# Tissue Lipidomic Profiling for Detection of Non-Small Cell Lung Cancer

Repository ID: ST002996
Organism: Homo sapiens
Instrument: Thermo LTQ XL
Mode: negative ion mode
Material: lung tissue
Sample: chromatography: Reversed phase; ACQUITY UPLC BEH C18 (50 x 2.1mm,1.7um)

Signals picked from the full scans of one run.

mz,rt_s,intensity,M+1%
791.4860,203,7.3e5,-
112.9840,205,2.9e6,-
474.3613,210,1.6e6,27
841.5015,211,2.5e6,55
717.5180,211,7.4e5,43
636.4603,213,6.6e5,35
546.3918,216,7.5e5,34
520.3760,219,5.7e5,28
817.5018,220,8.6e6,52
133.9980,223,5.5e5,-
381.3366,225,6.7e5,26
355.3211,225,6.0e5,22
867.5168,228,1.6e6,56
446.3756,231,1.4e6,29
794.5048,232,3.2e6,-
768.4891,235,5.8e5,-
905.5172,238,1.8e6,54
133.9980,239,5.6e5,-
769.5018,240,1.4e7,48
112.9839,240,1.9e6,-
843.5166,240,1.5e6,51
763.5595,242,1.6e6,43
869.5323,245,1.1e6,56
848.5437,248,1.2e6,52
903.4617,248,6.3e5,99
855.5015,252,5.8e5,50
133.9980,252,5.5e5,-
761.5440,253,5.4e5,51
112.9839,254,1.5e6,-
898.5591,259,9.7e5,58
793.5013,260,9.2e6,50
133.9980,260,5.6e5,-
857.5170,261,2.9e6,57
145.9981,261,6.0e5,-
819.5170,262,1.2e7,54
845.5323,262,2.3e6,55
719.5337,264,1.9e7,43
722.4967,267,5.3e6,37
767.4855,267,1.3e6,47
1167.6990,269,2.2e6,65
720.8957,271,1.0e6,73
745.5493,272,1.4e7,46
821.5309,272,4.8e6,52
769.5013,273,1.6e7,49
831.5014,273,7.4e5,-
145.9980,273,6.7e5,-
799.5313,274,1.4e6,-
118.0030,274,8.4e5,-
874.5587,275,2.5e6,58
638.4756,276,6.1e5,34
748.5121,278,4.8e6,42
1151.7040,282,3.8e6,67
118.0030,289,1.4e6,-
126.9687,289,6.5e5,-
588.4651,290,9.1e5,43
133.0128,292,1.1e6,-
133.9982,292,7.2e5,-
845.5309,293,3.7e6,58
731.4852,293,2.6e6,-
771.5174,294,4.5e8,47
745.5015,294,1.8e8,47
793.5009,294,8.3e7,51
795.5159,294,5.4e7,49
847.5480,294,5.8e6,48
871.5478,294,4.5e6,54
933.5465,294,1.5e6,65
192.8811,294,9.7e5,-
881.5167,295,7.1e7,53
819.5166,295,3.2e7,50
743.4853,295,1.4e7,47
850.5585,295,1.2e7,57
757.5022,295,4.8e6,41
231.9306,295,3.4e6,-
778.5134,295,3.0e6,57
383.3520,295,2.3e6,-
710.4752,295,1.6e6,45
717.4704,295,1.6e6,46
869.5314,295,1.5e6,52
843.5173,295,1.5e6,-
905.5164,295,8.6e5,92
783.5172,295,8.4e5,-
756.4808,295,7.4e5,-
705.4705,295,7.2e5,-
193.1317,295,5.9e5,-
232.9309,295,5.6e5,-
797.5318,296,5.3e7,45
821.5320,296,4.9e7,50
907.5319,296,1.3e7,48
806.4956,296,9.8e6,-
800.5432,296,9.3e6,41
832.5103,296,7.0e6,-
736.4909,296,6.4e6,50
831.5004,296,5.4e6,-
786.5064,296,5.1e6,63
781.4846,296,3.9e6,-
817.5016,296,1.2e6,46
855.4996,296,9.0e5,-
548.4078,296,7.0e5,-
720.8958,296,5.7e5,-
857.5178,297,6.2e8,51
807.5007,297,4.3e7,45
767.4862,297,2.4e6,54
214.3811,297,1.5e6,-
706.4667,297,1.4e6,-
733.5001,297,1.2e6,49
690.5055,297,1.1e6,-
901.5426,297,9.8e5,-
214.6319,297,8.2e5,-
146.0446,297,7.9e5,-
849.5529,297,7.5e5,-
598.5040,297,7.2e5,-
867.5387,297,7.1e5,-
557.4563,297,6.3e5,-
132.0289,297,6.0e5,-
858.4507,298,1.2e6,-
112.9840,298,8.5e5,-
135.0285,298,7.3e5,-
126.9035,300,6.9e5,-
206.9717,300,6.9e5,-
733.5484,301,6.8e6,43
873.5609,301,2.3e6,62
118.0032,301,1.9e6,-
732.4844,301,1.7e6,-
145.9981,301,1.3e6,-
265.1473,301,5.6e5,-
883.5331,302,3.1e8,51
693.4699,302,4.0e7,42
857.4472,302,1.1e6,-
148.9978,302,7.9e5,-
909.5475,303,7.2e6,54
220.8848,303,7.3e5,-
782.4957,304,9.4e6,49
759.5163,304,2.8e6,45
181.0142,304,7.5e5,-
826.5587,305,1.1e7,50
149.9930,305,4.1e6,-
191.0185,305,3.0e6,-
121.0028,305,8.3e5,-
126.9688,306,8.2e5,-
157.9981,306,6.2e5,-
719.4855,308,2.8e7,43
833.5172,309,5.8e7,48
769.5012,309,5.5e7,46
187.9406,310,1.8e6,-
121.0027,310,7.6e5,-
812.5438,312,7.6e5,53
762.5023,315,1.4e6,51
862.5415,317,6.8e5,14
763.5596,320,1.6e6,46
850.5590,327,1.0e7,53
788.5446,327,1.6e6,45
876.5743,332,1.8e6,54
738.5068,332,1.1e6,48
902.5898,334,7.8e5,58
836.5797,337,5.9e5,45
554.4776,340,2.9e6,36
112.9839,340,9.0e5,-
745.5017,341,4.3e7,47
622.4652,341,9.4e5,36
759.4971,341,8.4e5,-
750.5279,345,2.9e7,43
687.5418,345,2.2e6,39
758.4961,345,2.1e6,-
791.5904,345,8.6e5,-
747.5648,346,9.1e7,46
871.5317,348,5.0e6,56
784.5118,348,5.0e6,46
815.5526,348,5.8e5,47
843.5377,350,1.1e6,51
771.5168,352,3.3e7,45
721.5012,352,1.2e7,40
580.4933,352,3.8e6,41
707.4853,352,1.4e6,36
648.4806,352,1.3e6,35
570.4647,352,7.4e5,47
773.5325,353,4.5e7,47
796.5176,353,3.2e6,-
869.5530,353,2.1e6,50
826.5593,354,5.8e7,50
747.5158,354,3.6e7,41
797.5326,354,7.8e6,46
762.5062,355,6.7e6,44
906.6142,355,9.2e5,54
733.5017,356,1.6e6,47
674.5119,358,7.4e5,38
783.5188,358,6.4e5,-
773.5752,358,5.9e5,47
847.5317,359,8.5e5,-
133.0127,360,7.3e5,-
852.5744,361,1.7e7,55
788.5216,361,3.3e6,50
112.9840,361,1.0e6,-
776.5434,362,2.6e7,44
909.5481,362,3.6e6,53
112.9838,366,8.2e5,-
124.9976,367,1.1e6,7
834.5276,369,2.6e7,-
878.5900,369,2.3e6,56
802.5596,372,6.9e7,48
846.5860,372,6.8e5,46
